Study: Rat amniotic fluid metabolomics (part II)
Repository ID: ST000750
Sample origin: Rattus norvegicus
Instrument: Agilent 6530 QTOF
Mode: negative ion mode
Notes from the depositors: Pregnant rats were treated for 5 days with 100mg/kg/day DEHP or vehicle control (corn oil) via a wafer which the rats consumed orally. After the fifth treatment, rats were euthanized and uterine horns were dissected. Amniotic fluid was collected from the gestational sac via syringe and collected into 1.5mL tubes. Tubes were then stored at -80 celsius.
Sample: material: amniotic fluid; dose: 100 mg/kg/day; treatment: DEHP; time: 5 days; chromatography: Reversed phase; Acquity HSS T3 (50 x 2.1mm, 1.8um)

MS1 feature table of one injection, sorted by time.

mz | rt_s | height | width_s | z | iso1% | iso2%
189.916 | 1648 | 9.6e2 | 6 | - | - | -
508.869 | 1649 | 8.6e2 | 6 | - | - | -
246.888 | 1650 | 1.1e3 | 20 | - | - | -
207.923 | 1650 | 9.9e2 | 13 | - | - | -
482.874 | 1651 | 9.9e2 | 14 | - | - | -
251.840 | 1651 | 8.8e2 | 6 | - | - | -
956.974 | 1651 | 8.7e2 | 25 | - | - | -
209.834 | 1651 | 1.2e3 | 40 | - | - | -
180.972 | 1651 | 1.0e3 | 32 | - | - | -
195.852 | 1651 | 9.6e2 | 9 | - | - | -
228.875 | 1652 | 9.6e2 | 4 | - | - | -
115.953 | 1652 | 8.9e2 | 9 | - | - | -
201.881 | 1652 | 2.3e3 | 19 | - | - | -
682.591 | 1653 | 2.3e3 | 8 | 1 | 48 | 42
692.621 | 1653 | 2.0e3 | 7 | 1 | 48 | -
215.875 | 1653 | 9.4e2 | 6 | - | - | -
346.902 | 1653 | 9.1e2 | 15 | - | - | -
289.833 | 1654 | 1.2e3 | 20 | - | - | -
245.893 | 1654 | 1.2e3 | 32 | - | - | -
779.569 | 1654 | 2.9e3 | 8 | 1 | 42 | -
268.860 | 1655 | 9.5e2 | 16 | - | - | -
298.862 | 1655 | 1.2e3 | 10 | - | - | -
368.889 | 1655 | 9.6e2 | 45 | - | - | -
207.920 | 1655 | 8.7e2 | 3 | - | - | -
159.948 | 1656 | 9.9e2 | 4 | - | - | -
202.866 | 1656 | 9.3e2 | 2 | - | - | -
278.901 | 1656 | 9.1e2 | 8 | - | - | -
189.914 | 1656 | 1.1e3 | 5 | - | - | -
339.202 | 1657 | 1.2e3 | 9 | - | - | -
201.880 | 1658 | 2.1e3 | 11 | - | - | -
137.893 | 1660 | 1.1e3 | 16 | - | - | -
215.923 | 1662 | 9.0e2 | 6 | - | - | -
222.840 | 1662 | 1.3e3 | 9 | - | - | -
202.863 | 1662 | 9.4e2 | 8 | - | - | -
251.842 | 1663 | 9.1e2 | 18 | - | - | -
612.832 | 1663 | 8.7e2 | 6 | - | - | -
184.911 | 1663 | 1.0e3 | 9 | - | - | -
102.933 | 1664 | 3.6e3 | 3 | - | - | -
102.952 | 1664 | 2.5e3 | 3 | - | - | -
219.834 | 1664 | 1.0e3 | 5 | - | - | -
